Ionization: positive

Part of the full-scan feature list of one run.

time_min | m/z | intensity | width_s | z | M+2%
10.46 | 241.888 | 1.6e1 | 5 | - | -
10.46 | 138.980 | 5.1e0 | 5 | - | -
10.47 | 471.270 | 6.1e0 | 6 | - | -
10.48 | 335.263 | 2.9e1 | 10 | - | -
10.48 | 360.312 | 7.1e0 | 6 | - | -
10.48 | 140.957 | 6.1e0 | 4 | - | -
10.48 | 702.357 | 5.1e0 | 4 | - | -
10.49 | 112.959 | 1.1e1 | 8 | - | -
10.49 | 100.964 | 5.1e0 | 6 | - | -
10.49 | 128.958 | 2.7e1 | 6 | - | -
10.49 | 700.367 | 1.7e1 | 8 | - | -
10.49 | 169.983 | 1.6e1 | 7 | - | -
10.49 | 733.292 | 5.1e0 | 5 | - | -
10.50 | 368.155 | 1.6e1 | 8 | - | -
10.50 | 171.999 | 6.1e0 | 6 | - | -
10.52 | 185.981 | 8.1e0 | 3 | - | -
10.52 | 145.931 | 7.3e0 | 6 | - | -
10.53 | 154.995 | 2.5e1 | 5 | - | -
10.54 | 731.293 | 2.3e1 | 6 | - | -
10.54 | 141.003 | 1.1e1 | 5 | - | -
10.54 | 390.330 | 9.1e0 | 4 | - | -
10.54 | 182.984 | 3.4e1 | 6 | - | -
10.54 | 381.267 | 8.1e0 | 5 | - | -
10.55 | 259.891 | 5.1e0 | 3 | - | -
10.56 | 112.970 | 1.3e1 | 4 | - | -
10.57 | 142.964 | 8.1e0 | 3 | - | -
10.57 | 110.521 | 6.1e0 | 4 | - | -
10.57 | 138.995 | 5.1e0 | 6 | - | -
10.60 | 130.008 | 9.3e0 | 3 | - | -
10.60 | 101.514 | 5.1e0 | 4 | - | -
10.62 | 184.986 | 2.1e1 | 10 | - | -
10.62 | 158.003 | 1.1e1 | 6 | - | -
10.62 | 145.959 | 1.1e1 | 7 | - | -
10.63 | 201.010 | 2.1e1 | 8 | - | -
10.63 | 181.124 | 7.1e0 | 3 | - | -
10.64 | 110.523 | 6.9e0 | 6 | - | -
10.64 | 412.200 | 6.1e0 | 4 | - | -
10.65 | 260.906 | 7.1e0 | 4 | - | -
10.65 | 478.305 | 5.1e0 | 5 | - | -
10.65 | 143.963 | 1.6e1 | 5 | - | -
10.65 | 112.519 | 1.3e1 | 7 | - | -
10.65 | 100.014 | 8.1e0 | 10 | - | -
10.65 | 102.032 | 7.1e0 | 6 | - | -
10.66 | 139.991 | 3.3e1 | 32 | - | -
10.66 | 185.985 | 1.4e1 | 6 | - | -
10.66 | 130.009 | 6.1e0 | 3 | - | -
10.67 | 184.990 | 3.2e1 | 5 | - | -
10.67 | 617.254 | 8.1e0 | 3 | - | -
10.67 | 452.229 | 6.1e0 | 5 | - | -
10.68 | 335.268 | 2.0e1 | 4 | - | -
10.71 | 694.398 | 2.3e1 | 8 | - | -
10.71 | 143.969 | 1.9e1 | 5 | - | -
10.71 | 100.011 | 1.2e1 | 3 | - | -
10.71 | 182.191 | 5.1e0 | 3 | - | -
10.72 | 182.985 | 3.2e1 | 12 | - | -
10.72 | 130.966 | 2.8e1 | 5 | - | -
10.72 | 137.984 | 8.1e0 | 3 | - | -
10.72 | 183.994 | 6.1e0 | 5 | - | -
10.73 | 261.224 | 1.3e1 | 5 | - | -
10.73 | 368.147 | 6.7e0 | 6 | - | -
10.74 | 101.071 | 1.1e1 | 5 | - | -
10.74 | 107.078 | 6.1e0 | 7 | - | -
10.75 | 699.356 | 2.9e1 | 4 | - | -
10.76 | 286.126 | 6.1e0 | 4 | - | -
10.76 | 111.982 | 1.4e1 | 3 | - | -
10.76 | 659.380 | 8.1e0 | 3 | - | -
10.76 | 243.879 | 6.1e0 | 4 | - | -
10.77 | 367.149 | 1.9e1 | 5 | - | -
10.77 | 100.014 | 1.4e1 | 4 | - | -
10.78 | 112.521 | 1.6e1 | 2 | - | -
10.78 | 142.968 | 1.1e1 | 4 | - | -
10.78 | 110.518 | 7.1e0 | 11 | - | -
10.80 | 128.955 | 3.3e1 | 17 | - | -
10.81 | 100.510 | 3.8e1 | 41 | - | -
10.81 | 115.968 | 2.8e1 | 20 | - | -
10.81 | 143.959 | 1.8e1 | 6 | - | -
10.81 | 468.302 | 6.1e0 | 3 | - | -
10.82 | 520.293 | 1.8e1 | 5 | - | -
10.82 | 124.958 | 6.1e0 | 6 | - | -
10.82 | 130.014 | 6.1e0 | 5 | - | -
10.83 | 159.967 | 6.1e0 | 5 | - | -
10.83 | 492.277 | 5.1e0 | 5 | - | -
10.84 | 242.887 | 7.1e0 | 4 | - | -
10.85 | 477.274 | 1.6e1 | 3 | - | -
10.85 | 137.981 | 6.1e0 | 3 | - | -
10.86 | 155.003 | 3.1e1 | 5 | - | -
10.86 | 184.992 | 2.7e1 | 8 | - | -
10.86 | 165.988 | 1.3e1 | 6 | - | -
10.86 | 159.972 | 8.6e0 | 5 | - | -
10.86 | 144.987 | 8.3e0 | 4 | - | -
10.87 | 102.513 | 6.1e0 | 6 | - | -
10.87 | 102.093 | 2.4e1 | 13 | - | -
10.88 | 143.963 | 2.6e1 | 12 | - | -
10.88 | 140.995 | 1.3e1 | 4 | - | -
10.89 | 110.021 | 4.0e1 | 18 | - | -
10.90 | 184.988 | 3.0e1 | 15 | - | -
10.90 | 145.957 | 1.4e1 | 3 | - | -
10.90 | 488.234 | 6.1e0 | 4 | - | -
10.91 | 519.330 | 3.7e1 | 13 | - | -
10.92 | 182.985 | 3.3e1 | 6 | - | -
10.93 | 201.012 | 2.0e1 | 5 | - | -
10.93 | 111.985 | 1.6e1 | 3 | - | -
10.93 | 165.988 | 9.5e0 | 4 | - | -
10.93 | 110.518 | 6.1e0 | 6 | - | -
10.94 | 186.955 | 1.4e1 | 3 | - | -
10.97 | 155.004 | 2.6e1 | 7 | - | -
10.97 | 334.249 | 1.9e1 | 6 | - | -
10.97 | 494.315 | 5.1e0 | 4 | - | -
10.98 | 140.997 | 1.8e1 | 4 | - | -
10.98 | 112.969 | 6.5e0 | 3 | - | -
10.98 | 487.246 | 1.9e1 | 4 | - | -
11.00 | 505.259 | 2.1e1 | 5 | - | -
11.00 | 101.511 | 7.1e0 | 5 | - | -
11.02 | 115.964 | 2.3e1 | 3 | - | -
11.02 | 158.006 | 1.1e1 | 8 | - | -
11.02 | 109.520 | 5.1e0 | 5 | - | -
11.03 | 278.217 | 9.1e0 | 5 | - | -
11.03 | 117.962 | 1.1e1 | 4 | - | -
11.03 | 156.008 | 6.1e0 | 5 | - | -
11.04 | 186.969 | 3.1e1 | 4 | - | -
11.04 | 141.000 | 1.5e1 | 4 | - | -
11.05 | 303.893 | 9.8e0 | 3 | - | -
11.06 | 158.966 | 4.3e1 | 4 | - | -
11.06 | 111.523 | 2.9e1 | 21 | - | -
11.06 | 243.885 | 1.3e1 | 4 | - | -
11.06 | 245.867 | 5.1e0 | 4 | - | -
11.07 | 115.970 | 2.4e1 | 5 | - | -
11.07 | 101.509 | 6.1e0 | 6 | - | -
11.07 | 102.035 | 4.8e0 | 5 | - | -
11.08 | 169.978 | 1.0e1 | 5 | - | -
11.10 | 277.216 | 4.4e1 | 6 | - | -
11.10 | 101.008 | 6.9e0 | 3 | - | -
11.11 | 109.024 | 6.1e0 | 5 | - | -
11.12 | 201.009 | 2.4e1 | 8 | - | -
11.12 | 632.184 | 1.2e1 | 5 | - | -
11.13 | 636.205 | 7.1e0 | 4 | - | -
11.14 | 580.296 | 1.6e1 | 4 | - | -
11.14 | 632.193 | 8.2e0 | 6 | - | -
11.15 | 256.916 | 5.4e0 | 6 | - | -
11.16 | 101.014 | 6.1e0 | 5 | - | -
11.16 | 149.031 | 5.3e0 | 4 | - | -
11.16 | 155.995 | 5.1e0 | 4 | - | -
11.17 | 182.986 | 3.5e1 | 4 | - | -
11.17 | 288.637 | 7.1e0 | 2 | - | -
11.17 | 453.264 | 5.1e0 | 4 | - | -
11.18 | 117.965 | 9.1e0 | 4 | - | -
11.19 | 139.992 | 4.1e1 | 22 | - | -
11.19 | 141.002 | 1.3e1 | 6 | - | -
11.19 | 110.521 | 8.1e0 | 4 | - | -
11.19 | 195.996 | 5.1e0 | 5 | - | -
11.20 | 241.893 | 2.1e1 | 6 | - | -
11.20 | 559.191 | 5.1e0 | 3 | - | -
11.21 | 113.018 | 1.6e1 | 6 | - | -
11.21 | 109.523 | 5.1e0 | 3 | - | -
11.22 | 142.963 | 8.2e0 | 6 | - | -
11.23 | 558.160 | 1.1e1 | 3 | - | -
11.24 | 505.267 | 2.5e1 | 5 | - | -
11.24 | 142.991 | 7.7e0 | 4 | - | -
11.24 | 149.021 | 7.1e0 | 3 | - | -
11.25 | 130.968 | 2.0e1 | 7 | - | -
11.25 | 111.982 | 1.2e1 | 7 | - | -
11.25 | 142.996 | 8.1e0 | 9 | - | -
11.25 | 467.116 | 7.1e0 | 5 | - | -
11.25 | 261.217 | 1.7e1 | 5 | - | -
11.26 | 537.318 | 1.9e1 | 8 | - | -
11.26 | 470.237 | 1.2e1 | 4 | - | -
11.26 | 125.972 | 5.1e0 | 3 | - | -
11.27 | 100.006 | 8.1e0 | 4 | - | -
11.28 | 158.968 | 4.4e1 | 7 | - | -
11.28 | 112.514 | 1.2e1 | 4 | - | -
11.28 | 145.964 | 9.7e0 | 3 | - | -
11.29 | 154.997 | 3.4e1 | 9 | - | -
11.29 | 559.176 | 1.5e1 | 4 | - | -
11.29 | 102.097 | 1.3e1 | 6 | - | -
11.29 | 309.049 | 5.1e0 | 3 | - | -
11.30 | 469.238 | 3.6e1 | 10 | - | -
11.30 | 185.988 | 1.5e1 | 3 | - | -
11.30 | 102.092 | 1.3e1 | 10 | - | -
11.30 | 337.278 | 1.3e1 | 5 | - | -
11.31 | 115.967 | 2.4e1 | 16 | - | -
11.31 | 111.980 | 9.9e0 | 3 | - | -
11.31 | 147.969 | 9.1e0 | 3 | - | -
11.33 | 113.968 | 4.4e1 | 14 | - | -
11.33 | 107.071 | 5.6e0 | 6 | - | -
11.35 | 143.964 | 2.2e1 | 10 | - | -
11.35 | 201.017 | 1.8e1 | 4 | - | -
11.35 | 240.110 | 8.1e0 | 4 | - | -
11.35 | 112.962 | 7.1e0 | 3 | - | -
11.36 | 471.152 | 1.3e1 | 5 | - | -
11.36 | 117.965 | 1.0e1 | 5 | - | -
11.36 | 538.316 | 6.1e0 | 3 | - | -
11.37 | 130.971 | 2.0e1 | 4 | - | -
11.37 | 635.207 | 1.3e1 | 6 | - | -
11.37 | 146.980 | 7.1e0 | 6 | - | -
11.37 | 101.011 | 5.1e0 | 6 | - | -
11.38 | 201.010 | 2.5e1 | 14 | - | -
11.38 | 141.001 | 1.5e1 | 4 | - | -
11.39 | 336.270 | 2.7e1 | 6 | - | -
11.39 | 185.993 | 9.1e0 | 5 | - | -
11.40 | 111.520 | 2.8e1 | 9 | - | -
11.41 | 240.096 | 5.1e0 | 5 | - | -
11.42 | 632.206 | 1.1e1 | 3 | - | -
11.42 | 113.016 | 1.6e1 | 8 | - | -
11.43 | 619.256 | 1.6e1 | 5 | - | -
11.44 | 184.992 | 3.0e1 | 12 | - | -
11.44 | 112.521 | 1.4e1 | 3 | - | -
11.45 | 488.258 | 1.2e1 | 4 | - | -
11.45 | 117.962 | 1.2e1 | 12 | - | -
11.45 | 111.984 | 9.1e0 | 5 | - | -
11.45 | 287.123 | 8.1e0 | 3 | - | -
11.45 | 101.011 | 7.1e0 | 8 | - | -
11.46 | 101.072 | 1.6e1 | 16 | - | -
11.47 | 115.969 | 2.2e1 | 11 | - | -
11.47 | 505.252 | 1.1e1 | 6 | - | -
11.48 | 142.990 | 1.4e1 | 6 | - | -
11.49 | 532.357 | 3.5e1 | 7 | 1 | -
11.49 | 186.964 | 2.3e1 | 4 | - | -
11.49 | 407.187 | 5.1e0 | 4 | - | -
11.50 | 337.281 | 3.6e1 | 7 | - | -
11.50 | 287.632 | 1.2e1 | 3 | - | -
11.50 | 112.968 | 8.1e0 | 4 | - | -
11.51 | 165.992 | 1.4e1 | 3 | - | -
11.52 | 182.976 | 3.7e1 | 6 | - | -
11.52 | 261.221 | 3.6e1 | 9 | - | -
11.52 | 140.996 | 1.8e1 | 2 | - | -
11.52 | 102.128 | 7.1e0 | 3 | - | -
11.53 | 532.345 | 3.5e1 | 6 | - | -
11.53 | 128.952 | 2.5e1 | 6 | - | -
11.54 | 102.097 | 9.1e0 | 5 | - | -
11.54 | 138.968 | 7.4e0 | 3 | - | -
11.55 | 130.971 | 1.6e1 | 4 | - | -
11.55 | 108.964 | 5.1e0 | 3 | - | -
11.58 | 113.965 | 3.9e1 | 5 | - | -
11.58 | 571.218 | 7.1e0 | 3 | - | -
11.58 | 171.996 | 8.1e0 | 4 | - | -
11.59 | 113.019 | 1.7e1 | 7 | - | -
11.59 | 488.243 | 1.5e1 | 7 | - | -
11.59 | 538.332 | 1.1e1 | 4 | - | -
11.60 | 140.997 | 2.2e1 | 7 | - | -
11.60 | 183.972 | 7.4e0 | 6 | - | -
11.60 | 178.988 | 6.6e0 | 5 | - | -
11.61 | 568.233 | 1.5e1 | 5 | - | -
11.62 | 469.246 | 2.2e1 | 5 | - | -
11.62 | 508.265 | 7.1e0 | 6 | - | -
11.63 | 112.517 | 1.6e1 | 5 | - | -
11.63 | 102.093 | 1.2e1 | 7 | - | -
11.63 | 242.896 | 6.8e0 | 4 | - | -
11.64 | 279.234 | 3.4e1 | 4 | - | -
11.64 | 452.244 | 1.0e1 | 7 | - | -
11.64 | 111.521 | 3.0e1 | 21 | - | -
11.64 | 354.284 | 2.2e1 | 4 | - | -
11.64 | 336.268 | 1.6e1 | 5 | - | -
11.64 | 201.017 | 1.5e1 | 6 | - | -
11.64 | 101.076 | 1.2e1 | 7 | - | -
11.64 | 112.961 | 6.3e0 | 4 | - | -
11.65 | 130.968 | 1.7e1 | 4 | - | -
11.66 | 579.295 | 2.4e1 | 5 | - | -
11.66 | 112.521 | 1.9e1 | 10 | - | -
11.67 | 158.967 | 3.9e1 | 6 | - | -
11.67 | 313.904 | 8.1e0 | 3 | - | -
11.68 | 117.965 | 9.1e0 | 4 | - | -
11.68 | 102.512 | 6.1e0 | 7 | - | -
11.68 | 101.009 | 5.1e0 | 7 | - | -
11.69 | 261.229 | 2.2e1 | 7 | - | -
11.69 | 114.969 | 9.1e0 | 3 | - | -
11.69 | 111.985 | 1.2e1 | 9 | - | -
11.69 | 243.894 | 1.1e1 | 4 | - | -
11.69 | 494.336 | 5.1e0 | 5 | - | -
11.70 | 182.978 | 3.6e1 | 4 | - | -
11.70 | 140.958 | 1.1e1 | 7 | - | -
11.71 | 279.238 | 3.5e1 | 9 | - | -
11.72 | 184.990 | 3.1e1 | 10 | - | -
11.72 | 241.880 | 1.5e1 | 5 | - | -
11.72 | 454.296 | 1.0e1 | 3 | - | -
11.72 | 282.923 | 8.1e0 | 3 | - | -
11.72 | 311.034 | 5.1e0 | 5 | - | -
11.72 | 156.002 | 5.1e0 | 5 | - | -
11.73 | 143.963 | 2.9e1 | 15 | - | -
11.73 | 113.019 | 2.0e1 | 6 | - | -
11.73 | 101.515 | 7.1e0 | 6 | - | -
11.74 | 130.967 | 1.7e1 | 8 | - | -
11.74 | 532.348 | 1.7e1 | 6 | - | -
11.75 | 115.968 | 2.7e1 | 15 | - | -
11.75 | 497.324 | 1.4e1 | 4 | - | -
11.75 | 158.008 | 1.1e1 | 5 | - | -
11.75 | 223.990 | 1.0e1 | 4 | - | -
11.75 | 354.279 | 2.3e1 | 9 | - | -
11.75 | 165.990 | 1.7e1 | 6 | - | -
11.76 | 125.970 | 9.1e0 | 9 | - | -
11.76 | 146.983 | 5.1e0 | 6 | - | -
11.77 | 102.092 | 1.3e1 | 10 | - | -
11.77 | 100.013 | 1.0e1 | 8 | - | -
11.78 | 102.012 | 5.1e0 | 7 | - | -
11.79 | 110.020 | 3.8e1 | 123 | - | -
11.79 | 253.052 | 7.1e0 | 2 | - | -
11.80 | 337.276 | 1.5e1 | 6 | - | -
11.80 | 579.271 | 1.3e1 | 4 | - | -
11.80 | 144.987 | 1.2e1 | 6 | - | -
11.80 | 497.346 | 7.1e0 | 4 | - | -
11.81 | 169.980 | 9.1e0 | 3 | - | -
11.82 | 114.975 | 8.0e0 | 7 | - | -
11.82 | 112.963 | 6.1e0 | 3 | - | -
11.83 | 279.239 | 2.3e1 | 8 | - | -
11.83 | 471.256 | 1.2e1 | 5 | - | -
11.84 | 184.992 | 3.3e1 | 4 | - | -
11.85 | 141.001 | 1.8e1 | 6 | - | -
11.86 | 102.012 | 5.1e0 | 7 | - | -
11.87 | 139.992 | 4.4e1 | 4 | - | -
11.87 | 158.966 | 3.4e1 | 9 | - | -
11.87 | 528.411 | 3.0e1 | 12 | - | -
11.87 | 533.369 | 1.0e1 | 8 | - | -
11.88 | 166.992 | 5.9e0 | 5 | - | -
11.89 | 149.952 | 7.2e0 | 5 | - | -
11.89 | 284.918 | 7.1e0 | 5 | - | -
11.90 | 529.416 | 1.0e1 | 5 | - | -
11.90 | 272.886 | 7.1e0 | 3 | - | -
11.91 | 128.955 | 2.2e1 | 7 | - | -
11.91 | 113.019 | 2.1e1 | 3 | - | -
11.91 | 467.362 | 1.5e1 | 3 | - | -
11.91 | 597.302 | 1.4e1 | 3 | - | -
11.92 | 115.967 | 2.3e1 | 9 | - | -
11.92 | 322.300 | 1.6e1 | 3 | - | -
11.92 | 433.233 | 1.1e1 | 4 | - | -
11.93 | 140.955 | 1.1e1 | 6 | - | -
11.93 | 101.069 | 1.0e1 | 3 | - | -
11.93 | 142.962 | 8.1e0 | 3 | - | -
11.94 | 393.324 | 1.4e1 | 5 | - | -
11.94 | 455.370 | 1.2e1 | 4 | - | -
11.94 | 102.101 | 8.1e0 | 6 | - | -
11.94 | 158.002 | 6.1e0 | 5 | - | -
11.95 | 291.260 | 2.5e1 | 4 | - | -
11.95 | 153.954 | 9.7e0 | 5 | - | -
11.96 | 313.242 | 3.3e1 | 6 | - | -
11.96 | 143.965 | 3.2e1 | 9 | - | -
11.96 | 459.328 | 1.3e1 | 6 | - | -
11.96 | 124.961 | 7.4e0 | 3 | - | -
11.96 | 108.964 | 5.1e0 | 5 | - | -
11.97 | 128.950 | 2.0e1 | 4 | - | -
11.97 | 112.520 | 1.8e1 | 19 | - | -
11.97 | 101.014 | 9.1e0 | 4 | - | -
11.97 | 109.969 | 5.1e0 | 3 | - | -
11.97 | 410.349 | 4.4e1 | 4 | - | -
11.97 | 139.993 | 4.3e1 | 5 | - | -
11.97 | 579.289 | 1.8e1 | 6 | 1 | -
11.97 | 529.405 | 1.0e1 | 7 | - | -
11.97 | 442.361 | 6.1e0 | 6 | - | -
11.98 | 111.829 | 6.1e0 | 3 | - | -
11.99 | 158.964 | 2.9e1 | 3 | - | -
11.99 | 138.988 | 9.1e0 | 5 | - | -
12.00 | 507.266 | 1.1e1 | 3 | - | -
12.00 | 178.992 | 7.8e0 | 5 | - | -
12.01 | 112.964 | 7.7e0 | 5 | - | -
12.02 | 366.323 | 4.2e1 | 6 | 1 | -
12.02 | 402.297 | 2.1e1 | 5 | - | -
12.02 | 306.895 | 5.1e0 | 4 | - | -
12.02 | 415.306 | 3.3e1 | 9 | - | -
12.02 | 145.957 | 1.7e1 | 9 | - | -
12.03 | 169.980 | 8.1e0 | 3 | - | -
12.04 | 165.990 | 1.9e1 | 7 | - | -
12.05 | 277.181 | 2.0e1 | 6 | - | -
12.06 | 241.889 | 2.1e1 | 6 | - | -
12.06 | 322.300 | 1.6e1 | 6 | - | -
12.06 | 485.385 | 1.2e1 | 4 | - | -
12.07 | 424.373 | 2.9e1 | 5 | - | -
12.07 | 130.968 | 1.7e1 | 7 | - | -
12.07 | 102.095 | 1.0e1 | 4 | - | -
12.07 | 114.019 | 6.1e0 | 3 | - | -
12.08 | 143.964 | 3.5e1 | 11 | - | -
12.08 | 171.994 | 7.3e0 | 5 | - | -
12.08 | 138.974 | 6.4e0 | 6 | - | -
12.08 | 513.274 | 5.1e0 | 5 | - | -
12.08 | 396.344 | 3.6e1 | 2 | - | -
12.08 | 145.955 | 1.8e1 | 6 | - | -
12.08 | 101.968 | 6.1e0 | 2 | - | -
12.09 | 245.891 | 1.0e1 | 5 | - | -
12.10 | 158.964 | 3.3e1 | 5 | - | -
12.10 | 140.966 | 1.3e1 | 3 | - | -
12.10 | 303.876 | 7.1e0 | 3 | - | -
12.10 | 542.435 | 6.8e0 | 3 | - | -
12.11 | 117.963 | 1.2e1 | 4 | - | -
12.11 | 597.293 | 7.1e0 | 5 | - | -
12.11 | 102.508 | 5.2e0 | 5 | - | -
12.12 | 112.518 | 1.7e1 | 6 | - | -
12.12 | 256.925 | 7.1e0 | 3 | - | -
12.13 | 579.289 | 1.3e1 | 5 | - | -
12.13 | 484.389 | 3.7e1 | 5 | - | -
12.13 | 165.994 | 1.7e1 | 5 | - | -
12.13 | 459.338 | 1.4e1 | 3 | - | -
12.13 | 258.893 | 5.1e0 | 4 | - | -
12.14 | 380.335 | 4.2e1 | 10 | - | -
12.14 | 440.364 | 3.9e1 | 7 | - | -
12.14 | 112.963 | 1.0e1 | 7 | - | -
12.14 | 114.022 | 5.1e0 | 2 | - | -
12.14 | 111.969 | 5.1e0 | 4 | - | -
12.15 | 424.364 | 3.4e1 | 6 | - | -
12.15 | 159.975 | 1.1e1 | 5 | - | -
12.16 | 184.990 | 4.2e1 | 19 | - | -
12.16 | 128.957 | 1.7e1 | 4 | - | -
12.17 | 108.967 | 5.1e0 | 3 | - | -
12.18 | 154.965 | 1.8e1 | 5 | - | -
